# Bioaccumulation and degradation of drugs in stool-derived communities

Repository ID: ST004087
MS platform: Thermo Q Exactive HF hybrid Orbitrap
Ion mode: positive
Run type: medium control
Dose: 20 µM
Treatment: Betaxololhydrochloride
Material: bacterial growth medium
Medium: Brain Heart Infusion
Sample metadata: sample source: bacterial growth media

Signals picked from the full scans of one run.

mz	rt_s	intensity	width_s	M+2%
141.139	20	3.5e6	1	-
72.081	20	3.3e6	14	-
142.962	20	2.9e6	2	-
115.123	20	2.6e6	1	-
233.915	20	2.4e6	1	-
140.962	20	2.3e6	2	-
235.913	20	2.3e6	1	-
144.138	20	2.1e6	1	-
88.076	20	1.9e6	1	-
111.969	20	1.7e6	2	-
238.228	20	1.6e6	1	-
100.112	20	1.2e6	1	-
259.894	20	1.0e6	1	-
98.097	20	1.0e6	1	-
100.932	20	1.0e6	2	-
137.107	20	9.3e5	1	-
129.102	20	8.7e5	1	-
125.108	20	8.7e5	1	-
114.964	20	7.6e5	1	-
118.123	20	7.3e5	1	-
147.978	20	6.4e5	1	-
141.928	20	5.6e5	1	-
338.803	20	4.8e5	1	-
99.011	20	4.1e5	2	-
146.948	20	4.1e5	2	-
285.894	21	4.0e6	2	-
326.920	21	3.7e6	3	-
118.065	21	3.3e6	7	-
336.803	21	3.2e6	1	-
464.723	21	3.0e6	1	20
505.749	21	2.2e6	2	31
405.824	21	2.1e6	2	82
364.798	21	2.1e6	2	-
142.959	21	2.1e6	2	-
145.954	21	1.8e6	2	-
303.904	21	1.6e6	2	-
223.988	21	1.6e6	13	-
72.938	21	1.5e6	2	-
366.798	21	1.5e6	1	-
286.892	21	1.3e6	2	-
145.979	21	1.3e6	1	-
332.911	21	1.3e6	3	-
128.951	21	1.2e6	3	-
357.824	21	1.1e6	2	-
291.885	21	1.1e6	2	-
309.895	21	1.0e6	1	-
313.144	21	1.0e6	13	-
377.829	21	9.7e5	1	-
116.972	21	8.6e5	1	-
130.967	21	8.2e5	2	-
95.974	21	8.0e5	2	-
400.845	21	7.9e5	3	-
462.728	21	7.6e5	1	-
177.980	21	7.3e5	3	-
141.952	21	7.2e5	2	-
334.807	21	7.1e5	1	-
623.685	21	7.0e5	1	-
355.876	21	6.6e5	3	-
130.098	21	6.5e5	3	-
279.159	21	6.1e5	3	-
212.074	21	6.1e5	1	-
158.972	21	5.9e5	2	-
114.956	21	5.8e5	1	-
482.734	21	5.8e5	1	-
503.754	21	5.6e5	2	-
98.962	21	5.4e5	4	-
368.794	21	5.4e5	2	-
362.802	21	5.3e5	1	-
185.983	21	5.2e5	5	-
314.850	21	5.2e5	2	-
341.924	21	5.1e5	13	-
96.962	21	5.0e5	4	-
282.884	21	4.2e5	1	-
131.930	21	4.2e5	2	-
112.956	21	4.0e5	2	-
81.017	21	3.8e5	2	-
218.154	21	3.8e5	5	-
403.829	21	3.7e5	2	-
98.970	21	3.6e5	1	-
118.968	21	3.4e5	2	-
98.972	21	3.4e5	2	-
96.972	21	3.3e5	2	-
140.996	21	3.3e6	6	-
181.988	21	2.4e6	7	-
194.154	21	1.8e6	16	-
180.159	21	1.6e6	6	-
107.071	21	1.1e6	13	-
125.972	21	6.6e5	6	-
141.954	21	4.2e5	5	-
536.166	21	1.6e6	2	22
110.522	21	1.4e6	2	-
433.820	21	1.2e6	3	-
708.512	21	1.0e6	2	-
142.991	21	1.0e6	6	-
327.918	21	9.7e5	3	-
207.124	21	5.3e5	4	-
663.454	21	4.4e5	2	-
209.946	21	4.0e5	3	-
226.012	22	1.2e6	6	-
680.480	22	8.6e5	3	-
70.066	22	5.0e5	4	-
86.097	22	3.4e6	3	-
129.959	22	6.7e5	7	-
200.996	23	3.7e6	13	-
125.071	23	2.0e6	3	-
166.098	23	1.7e6	3	-
385.246	23	1.3e6	2	-
182.995	23	1.1e6	6	-
169.977	23	1.0e6	7	-
181.993	23	4.3e5	7	-
219.973	23	3.5e5	4	-
119.090	23	3.4e5	5	-
106.050	23	3.4e5	4	-
181.015	23	3.3e5	4	-
87.044	23	3.7e6	2	-
205.144	23	1.8e6	2	-
348.217	23	1.7e6	2	-
358.201	23	8.2e5	2	-
158.154	23	6.0e5	5	-
228.008	23	4.9e5	7	-
384.348	23	4.9e5	4	-
183.029	23	3.6e5	9	-
537.536	23	3.6e5	4	-
179.154	23	2.0e6	2	-
338.342	23	1.7e6	2	-
177.112	23	1.5e6	2	-
220.170	23	6.2e5	2	-
304.202	23	5.9e5	1	-
421.251	23	5.0e5	2	-
559.165	24	3.8e6	2	18
600.192	24	3.8e6	2	27
454.262	24	2.4e6	2	-
130.050	24	2.1e6	2	-
239.128	24	2.1e6	2	-
359.316	24	2.0e6	2	-
213.139	24	1.9e6	2	-
381.298	24	1.8e6	2	-
500.267	24	1.8e6	2	-
163.075	24	1.6e6	2	-
248.148	24	1.5e6	2	-
175.119	24	7.9e5	6	-
165.139	24	7.1e5	2	-
393.220	24	5.7e5	2	-
557.170	24	4.6e5	2	-
598.197	24	4.2e5	2	-
331.284	24	4.5e6	2	-
531.134	24	4.2e6	2	17
172.956	24	2.7e6	2	-
234.132	24	2.6e6	2	-
426.230	24	2.3e6	2	-
472.236	24	2.1e6	2	-
250.165	24	1.6e6	2	-
135.092	24	1.3e6	3	-
313.274	24	1.3e6	2	-
174.953	24	1.1e6	2	-
188.000	24	1.1e6	2	-
147.113	24	9.3e5	5	-
151.123	24	9.1e5	2	-
178.123	24	8.8e5	2	-
217.107	24	8.3e5	2	-
376.342	24	7.3e5	3	-
213.983	24	6.3e5	2	-
529.139	24	5.8e5	2	-
199.975	24	5.6e5	2	-
131.930	24	4.7e5	1	-
572.161	25	3.6e6	2	26
345.264	25	3.4e6	2	-
355.284	25	3.3e6	2	-
373.295	25	2.9e6	2	-
222.185	25	2.2e6	3	-
348.311	25	1.5e6	2	-
207.086	25	1.5e6	2	-
224.113	25	1.3e6	2	-
164.107	25	1.1e6	3	-
262.074	25	7.9e5	2	-
64.016	25	7.7e5	2	-
570.166	25	4.8e5	2	-
119.086	25	3.6e6	2	-
73.065	25	2.5e6	1	-
229.134	25	1.6e6	2	-
209.165	25	1.2e6	1	-
150.091	25	1.1e6	2	-
91.055	25	8.5e5	2	-
311.185	25	8.3e5	1	-
228.196	25	8.1e5	3	-
306.218	25	7.7e5	2	-
198.113	25	6.2e5	2	-
186.149	25	5.4e5	3	-
334.186	25	4.3e5	2	-
138.091	25	3.2e6	2	-
170.118	25	1.9e6	2	-
184.133	25	1.9e6	2	-
461.294	25	1.5e6	1	-
218.117	25	1.4e6	1	-
146.060	25	1.3e6	1	-
253.155	25	1.2e6	2	-
182.118	25	1.2e6	4	-
219.113	25	1.2e6	1	-
267.170	25	1.2e6	2	-
166.123	25	1.1e6	2	-
